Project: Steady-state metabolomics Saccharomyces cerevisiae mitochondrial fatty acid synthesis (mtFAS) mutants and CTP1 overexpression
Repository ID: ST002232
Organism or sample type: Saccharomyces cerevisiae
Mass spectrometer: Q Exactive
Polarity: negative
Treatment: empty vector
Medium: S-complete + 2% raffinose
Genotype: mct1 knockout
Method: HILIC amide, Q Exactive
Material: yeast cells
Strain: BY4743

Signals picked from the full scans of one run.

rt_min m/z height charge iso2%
11.18 122.036 3.5e6 - -
11.20 129.020 9.9e6 - -
11.20 85.030 7.2e6 1 -
11.20 134.036 4.2e6 - -
11.21 71.014 1.6e7 1 -
11.21 343.019 1.3e7 - -
11.21 344.017 1.3e7 - -
11.21 321.985 9.0e6 - -
11.21 132.025 6.7e6 - -
11.21 287.049 6.4e6 1 -
11.21 320.987 6.2e6 - -
11.21 440.177 5.0e6 - -
11.21 345.014 4.5e6 1 -
11.21 173.009 4.0e6 - -
11.21 115.921 3.4e6 - -
11.21 72.009 5.3e6 - -
11.22 116.007 4.5e6 - -
11.24 132.026 7.5e6 - -
11.24 89.044 6.0e6 - -
11.25 145.052 4.9e6 1 -
11.25 171.068 4.4e6 - -
11.25 157.052 4.3e6 - -
11.25 148.052 3.7e6 - -
11.25 131.037 3.6e6 - -
11.25 130.088 7.6e6 1 -
11.25 91.030 6.2e6 1 -
11.25 107.037 4.8e6 - -
11.25 120.057 4.6e6 - -
11.25 121.052 3.8e6 - -
11.26 83.025 5.3e6 - -
11.26 95.025 5.4e6 - -
11.27 113.036 1.8e7 1 3
11.27 88.043 9.9e6 - -
11.27 117.020 5.7e6 - -
11.27 173.009 4.7e6 - -
11.29 85.030 1.0e7 - -
11.30 83.025 3.9e6 - -
11.32 85.030 9.4e6 - -
11.32 274.961 3.9e6 - -
11.32 129.020 1.2e7 - -
11.32 158.010 1.0e7 1 -
11.32 129.039 8.2e6 - -
11.32 173.009 6.1e6 - -
11.33 88.043 8.5e6 - -
11.33 86.025 3.4e6 - -
11.33 107.037 4.1e6 - -
11.34 157.026 5.0e6 - -
11.34 383.114 4.0e6 - -
11.35 83.025 5.0e6 - -
11.35 145.052 4.4e6 - -
11.35 157.052 3.5e6 1 -
11.35 91.030 6.9e6 1 -
11.35 132.057 6.1e6 - -
11.35 120.057 4.2e6 - -
11.35 148.052 3.8e6 - -
11.35 171.068 3.6e6 - -
11.35 105.046 3.4e6 - -
11.36 158.010 9.7e6 - -
11.36 129.020 8.4e6 - -
11.36 85.030 7.6e6 - -
11.36 173.009 4.3e6 - -
11.36 132.024 3.8e6 - -
11.36 85.004 3.8e6 - -
11.36 132.025 6.6e6 - -
11.38 132.027 1.6e7 - -
11.38 71.014 3.6e6 - -
11.39 88.043 3.9e6 - -
11.39 131.046 1.5e7 - -
11.39 83.025 5.0e6 - -
11.40 88.043 5.3e6 - -
11.41 242.080 1.8e7 - -
11.41 129.020 8.6e6 - -
11.41 85.030 6.7e6 - -
11.41 365.051 4.8e6 - -
11.41 316.116 4.7e6 1 -
11.41 389.133 4.4e6 - -
11.41 173.009 4.2e6 - -
11.41 383.114 3.8e6 1 -
11.41 274.961 4.4e6 - -
11.41 111.020 3.4e6 - -
11.41 134.036 3.4e6 - -
11.42 120.057 5.8e6 1 -
11.43 131.047 1.2e7 - -
11.46 129.020 9.0e6 - -
11.46 85.030 6.7e6 - -
11.46 173.009 4.5e6 - -
11.46 91.030 8.8e6 - -
11.46 132.057 8.4e6 - -
11.46 113.036 8.2e6 - -
11.46 145.052 5.8e6 - -
11.46 83.025 5.7e6 1 -
11.46 171.068 5.4e6 - -
11.46 148.052 5.2e6 - -
11.46 157.052 4.9e6 - -
11.46 107.037 4.8e6 - -
11.46 131.037 4.7e6 - -
11.46 105.046 4.6e6 - -
11.46 159.068 3.6e6 - -
11.46 122.036 3.4e6 - -
11.46 124.052 3.4e6 - -
11.48 85.030 4.5e6 - -
11.48 157.026 4.1e6 - -
11.52 131.037 4.1e6 - -
11.52 91.030 7.4e6 - -
11.52 83.025 6.9e6 - -
11.52 132.057 6.1e6 1 -
11.52 120.057 4.5e6 1 -
11.52 171.068 4.3e6 - -
11.52 145.052 4.0e6 1 -
11.52 157.052 3.9e6 - -
11.52 105.046 3.8e6 - -
11.52 107.037 3.8e6 - -
11.52 148.052 3.7e6 1 -
11.57 131.047 6.7e6 - -
11.60 303.023 5.4e6 1 -
11.60 113.036 5.3e6 - -
11.62 83.025 4.9e6 - -
11.62 105.046 3.9e6 - -
11.62 131.037 3.9e6 - -
11.62 128.039 6.3e6 - -
11.63 113.036 4.8e6 - -
11.63 83.025 4.7e6 - -
11.66 131.037 3.5e6 - -
11.68 169.986 5.4e6 - -
11.68 113.036 4.7e6 - -
11.69 83.025 4.9e6 - -
11.70 137.036 4.1e6 1 -
11.70 267.963 5.6e6 - -
11.72 136.052 4.4e6 - -
11.72 93.046 4.0e6 - -
11.74 156.991 1.3e7 1 9
11.74 98.025 8.4e6 - -
11.74 131.047 6.6e6 - -
11.74 85.004 4.6e6 - -
11.75 83.025 5.4e6 - -
11.75 91.030 1.0e7 1 -
11.75 132.057 1.0e7 1 -
11.75 145.052 6.6e6 1 -
11.75 120.057 6.5e6 1 -
11.75 171.068 6.4e6 1 -
11.75 105.046 5.6e6 - -
11.75 157.052 5.6e6 1 -
11.75 176.998 5.0e6 - -
11.75 148.052 5.0e6 - -
11.75 134.036 4.6e6 - -
11.75 131.037 4.3e6 - -
11.75 159.068 3.9e6 1 -
11.75 144.057 3.8e6 - -
11.75 124.052 3.8e6 - -
11.75 122.036 3.4e6 - -
11.75 116.026 3.4e6 - -
11.80 174.938 7.3e6 - -
11.81 91.030 8.5e6 1 -
11.81 176.998 8.1e6 - -
11.81 132.057 7.6e6 - -
11.81 120.057 5.3e6 1 -
11.81 145.052 4.8e6 - -
11.81 171.068 4.7e6 - -
11.81 157.052 4.5e6 1 -
11.81 83.025 4.3e6 - -
11.81 148.052 4.3e6 - -
11.81 105.046 4.1e6 - -
11.81 107.037 3.9e6 - -
11.81 131.037 3.6e6 - -
11.81 134.036 3.6e6 - -
11.83 174.938 7.9e6 - -
11.85 157.052 3.8e6 - -
11.85 79.957 4.1e6 - -
11.87 138.971 8.6e6 - -
11.87 174.937 7.9e6 - -
11.87 79.957 6.4e6 - -
11.88 270.839 1.2e7 - -
11.88 232.893 1.0e7 - -
11.88 542.686 1.0e7 - -
11.88 330.870 9.0e6 - -
11.88 310.793 6.6e6 - -
11.88 482.674 5.8e6 - -
11.88 580.641 5.1e6 - -
11.88 85.004 3.8e6 - -
11.88 194.937 3.4e6 - -
11.89 678.608 3.9e6 - -
11.90 138.971 1.0e7 1 -
11.90 176.998 9.1e6 - -
11.90 91.030 6.3e6 - -
11.90 132.057 6.0e6 - -
11.90 145.052 3.5e6 - -
11.91 446.715 5.2e6 - -
11.92 174.937 6.1e6 - -
11.95 606.074 5.0e6 1 -
11.96 156.991 6.2e6 - -
11.96 132.057 4.5e6 - -
11.96 91.030 4.5e6 - -
11.96 138.971 4.3e6 - -
11.97 176.998 1.3e7 1 -
11.97 174.938 4.4e6 - -
11.98 506.727 1.3e7 - -
11.98 79.957 1.3e7 - -
11.98 642.650 1.3e7 1 -
11.98 542.686 1.2e7 - -
11.98 776.576 9.4e6 - -
